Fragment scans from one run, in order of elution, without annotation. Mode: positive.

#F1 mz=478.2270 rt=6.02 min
VERY STRONG [>50%] at m/z 100.114; 112.116; 169.100; 204.077; 244.207; 255.071; 278.152; 279.098; 299.976; 331.654; 336.186; 363.123; 367.268; 387.800; 391.019; 406.308; 406.324; 435.203.

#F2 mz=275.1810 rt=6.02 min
VERY STRONG [>50%] at m/z 111.056; 193.134.
MEDIUM [4-15%] at m/z 194.133; 194.144.
WEAK [<4%] at m/z 97.064; 99.981; 100.116; 105.073; 109.005; 112.060; 141.073; 142.017; 153.022; 175.114; 189.136; 205.136; 215.169; 257.203.

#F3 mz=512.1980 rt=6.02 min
VERY STRONG [>50%] at m/z 105.057; 135.069.
STRONG [15-50%] at m/z 103.044; 135.061; 229.164; 303.145; 353.302; 512.201.
MEDIUM [4-15%] at m/z 75.046; 90.062; 91.041; 121.056; 147.094; 225.099; 245.143; 259.989; 442.382; 494.231.

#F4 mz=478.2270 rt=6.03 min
VERY STRONG [>50%] at m/z 478.223.
STRONG [15-50%] at m/z 112.113; 114.093; 138.065; 149.022; 225.163; 226.969; 265.107; 278.218; 300.288; 301.168; 318.286; 361.157; 361.236; 387.298; 397.143; 433.238; 460.276.

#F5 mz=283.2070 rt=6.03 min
VERY STRONG [>50%] at m/z 138.125; 166.124.
STRONG [15-50%] at m/z 93.075; 121.066; 138.134.
MEDIUM [4-15%] at m/z 79.057; 83.086; 91.058; 93.067; 100.111; 101.123; 121.106; 126.093; 138.117; 139.112; 197.057; 238.136; 283.204.

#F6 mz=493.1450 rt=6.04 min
VERY STRONG [>50%] at m/z 265.108.
STRONG [15-50%] at m/z 149.025; 207.066; 229.071; 269.100.
MEDIUM [4-15%] at m/z 111.051; 116.056; 149.015; 149.034; 150.025; 171.068; 266.114; 270.106; 429.349; 435.122; 452.339; 464.251; 464.309.

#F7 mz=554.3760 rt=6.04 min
VERY STRONG [>50%] at m/z 114.089; 196.174; 204.995; 228.168; 296.245; 324.762; 352.790; 482.374.
STRONG [15-50%] at m/z 210.157; 221.074; 266.210; 323.257; 389.212; 392.296; 450.202; 482.361; 545.904; 554.375.

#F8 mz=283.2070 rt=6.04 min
VERY STRONG [>50%] at m/z 138.132; 166.122.
STRONG [15-50%] at m/z 83.084; 91.058; 93.072; 97.106; 100.110; 100.117; 121.063; 121.102; 138.124; 139.114; 139.130; 266.194; 267.065.
MEDIUM [4-15%] at m/z 83.090; 101.117; 247.080.

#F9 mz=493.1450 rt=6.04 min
VERY STRONG [>50%] at m/z 265.108.
STRONG [15-50%] at m/z 149.021; 207.069; 269.100.
MEDIUM [4-15%] at m/z 149.031; 171.062; 171.077; 189.053; 193.047; 229.071; 266.110; 287.098; 326.240; 376.276; 416.154; 420.176.
WEAK [<4%] at m/z 223.112; 270.105.

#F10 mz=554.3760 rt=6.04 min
VERY STRONG [>50%] at m/z 228.159; 268.215; 341.239; 472.860; 554.373.
STRONG [15-50%] at m/z 103.047; 113.112; 114.090; 114.106; 182.157; 195.179; 296.244; 341.254; 408.339; 409.338; 416.322; 425.322; 481.869.

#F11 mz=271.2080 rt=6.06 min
VERY STRONG [>50%] at m/z 138.128.
STRONG [15-50%] at m/z 88.113; 93.069; 121.102; 166.124.
MEDIUM [4-15%] at m/z 79.056; 93.075; 139.110; 139.132; 211.075; 254.196.
WEAK [<4%] at m/z 95.091; 96.081; 96.088; 149.097; 188.145; 226.215; 229.141.

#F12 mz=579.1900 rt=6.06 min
VERY STRONG [>50%] at m/z 149.025.
STRONG [15-50%] at m/z 193.051; 281.100.
MEDIUM [4-15%] at m/z 89.059; 133.084; 150.026; 237.074; 473.156; 528.277.
WEAK [<4%] at m/z 89.066; 90.065; 177.112; 339.049; 366.126; 397.314; 434.214; 473.125; 545.002.

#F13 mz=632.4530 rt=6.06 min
VERY STRONG [>50%] at m/z 193.057; 252.097; 260.141; 266.177; 302.120; 354.041; 417.112; 478.980; 497.272; 510.054; 525.193; 531.202; 531.337; 533.259; 581.451; 618.394.
STRONG [15-50%] at m/z 269.084; 456.315.

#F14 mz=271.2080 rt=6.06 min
VERY STRONG [>50%] at m/z 138.128; 166.123.
STRONG [15-50%] at m/z 88.112; 93.070.
MEDIUM [4-15%] at m/z 71.084; 81.069; 88.123; 93.077; 100.081; 121.099; 121.108; 139.132; 226.215; 254.192; 257.141.
WEAK [<4%] at m/z 110.096; 113.970; 167.127.

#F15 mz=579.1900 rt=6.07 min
VERY STRONG [>50%] at m/z 149.025.
STRONG [15-50%] at m/z 193.053; 281.103; 473.146.
MEDIUM [4-15%] at m/z 89.060; 237.074; 399.213; 579.198.
WEAK [<4%] at m/z 150.025; 194.052; 207.066; 237.088; 238.069; 434.213; 473.165; 474.153; 521.158; 564.401.

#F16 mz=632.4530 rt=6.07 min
VERY STRONG [>50%] at m/z 145.092; 234.154; 301.085; 320.691; 341.241; 381.037; 394.195; 421.318; 425.826; 464.252; 536.347; 541.787; 550.051; 555.025; 557.227; 614.288.

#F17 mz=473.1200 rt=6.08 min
VERY STRONG [>50%] at m/z 149.024; 193.050.
STRONG [15-50%] at m/z 237.074.
MEDIUM [4-15%] at m/z 96.083; 112.115; 193.063; 194.050; 207.080; 237.087; 238.227; 248.116; 283.731; 305.153; 335.203; 373.209; 377.656; 394.215; 437.208.

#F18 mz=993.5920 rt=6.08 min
VERY STRONG [>50%] at m/z 993.582.
WEAK [<4%] at m/z 219.276; 349.106; 423.361; 521.225; 559.210; 665.279; 731.100; 731.745; 807.273; 818.381; 822.845; 823.759; 850.952; 928.751; 934.617; 985.826; 989.137.

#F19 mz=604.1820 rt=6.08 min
VERY STRONG [>50%] at m/z 114.089; 117.064; 193.123; 207.070; 219.172; 232.143; 335.092; 382.703; 546.765.
STRONG [15-50%] at m/z 87.051; 176.058; 288.087; 307.190; 321.218; 506.377; 529.387; 587.324; 594.937.

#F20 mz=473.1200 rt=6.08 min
VERY STRONG [>50%] at m/z 149.025; 193.051.
STRONG [15-50%] at m/z 133.085; 150.029; 237.071.
MEDIUM [4-15%] at m/z 112.111; 114.091; 118.024; 162.133; 221.102; 233.156; 339.125; 347.186; 349.195; 383.091; 392.169; 455.208; 455.229.

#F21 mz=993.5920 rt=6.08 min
VERY STRONG [>50%] at m/z 993.581.
WEAK [<4%] at m/z 440.367; 450.206; 471.349; 518.244; 601.947; 602.238; 743.296; 776.799; 778.082; 818.705; 834.269; 859.239; 912.323; 950.558; 956.780; 959.516; 986.296.

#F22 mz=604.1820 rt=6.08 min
VERY STRONG [>50%] at m/z 70.071; 366.805; 562.608.
STRONG [15-50%] at m/z 103.041; 113.070; 117.051; 117.060; 133.090; 216.126; 219.072; 503.368; 509.814; 527.587; 558.248; 563.039; 573.747; 586.306; 587.341.

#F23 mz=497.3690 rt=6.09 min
VERY STRONG [>50%] at m/z 114.088; 114.098; 184.167; 184.175; 196.172; 266.211; 266.223; 283.239; 333.270; 421.157.
STRONG [15-50%] at m/z 207.072; 210.160; 213.203; 228.157; 316.003; 369.298; 395.342; 413.346.

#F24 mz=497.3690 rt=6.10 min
VERY STRONG [>50%] at m/z 114.093; 184.168; 196.183; 210.147; 268.215.
STRONG [15-50%] at m/z 128.075; 161.081; 196.168; 220.178; 276.720; 323.237; 324.763; 347.190; 349.213; 397.297; 415.230; 426.822; 469.357.

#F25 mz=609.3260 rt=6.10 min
VERY STRONG [>50%] at m/z 390.172; 531.710.
STRONG [15-50%] at m/z 89.057; 297.248; 353.287; 362.191; 378.328; 382.167; 397.312; 417.173; 435.202; 453.832; 560.752; 573.362; 592.224; 592.257; 593.446; 599.688.

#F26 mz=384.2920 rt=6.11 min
VERY STRONG [>50%] at m/z 184.171.
STRONG [15-50%] at m/z 201.195.
MEDIUM [4-15%] at m/z 114.088; 114.095; 138.129; 151.042; 166.130; 167.131; 185.176; 201.207; 279.205.
WEAK [<4%] at m/z 139.134; 166.121; 183.188; 211.143; 212.113; 240.118; 280.211.

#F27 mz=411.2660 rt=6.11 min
VERY STRONG [>50%] at m/z 186.998; 207.072; 220.185.
STRONG [15-50%] at m/z 85.068; 114.093; 117.090; 184.163; 192.097; 207.064; 210.144; 227.128; 236.026; 294.042; 314.282; 329.149; 365.153; 370.230; 385.267.

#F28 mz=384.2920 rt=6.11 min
VERY STRONG [>50%] at m/z 184.170.
STRONG [15-50%] at m/z 114.094; 166.126; 384.290.
MEDIUM [4-15%] at m/z 59.051; 151.039; 183.186; 185.176; 201.194; 201.203; 265.232; 279.213; 304.113; 343.155.
WEAK [<4%] at m/z 175.117; 270.137; 282.154; 282.244.

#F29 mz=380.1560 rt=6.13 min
VERY STRONG [>50%] at m/z 245.104; 246.111.
STRONG [15-50%] at m/z 218.113.
MEDIUM [4-15%] at m/z 87.046; 101.060; 112.111; 119.010; 120.081; 149.075; 169.055; 178.093; 220.168; 247.113; 247.129; 298.184; 299.138; 299.183; 352.186.

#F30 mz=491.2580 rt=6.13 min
VERY STRONG [>50%] at m/z 149.026; 244.127; 317.157; 361.228; 375.206; 419.259.
STRONG [15-50%] at m/z 135.049; 150.030; 151.070; 227.108; 265.117; 274.237; 355.137; 425.336; 433.234; 452.357; 459.297; 483.362.

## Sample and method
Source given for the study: cover crops
Preparation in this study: Root exudates analyzed by UPLC coupled to Xevo G2-XS Q-TOF mass spectrometer in fast DDA mode.
Sample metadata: material: root exudate
Dataset: CoverCrop RootExudates LCMS/MS DDA
Tags: cover crops
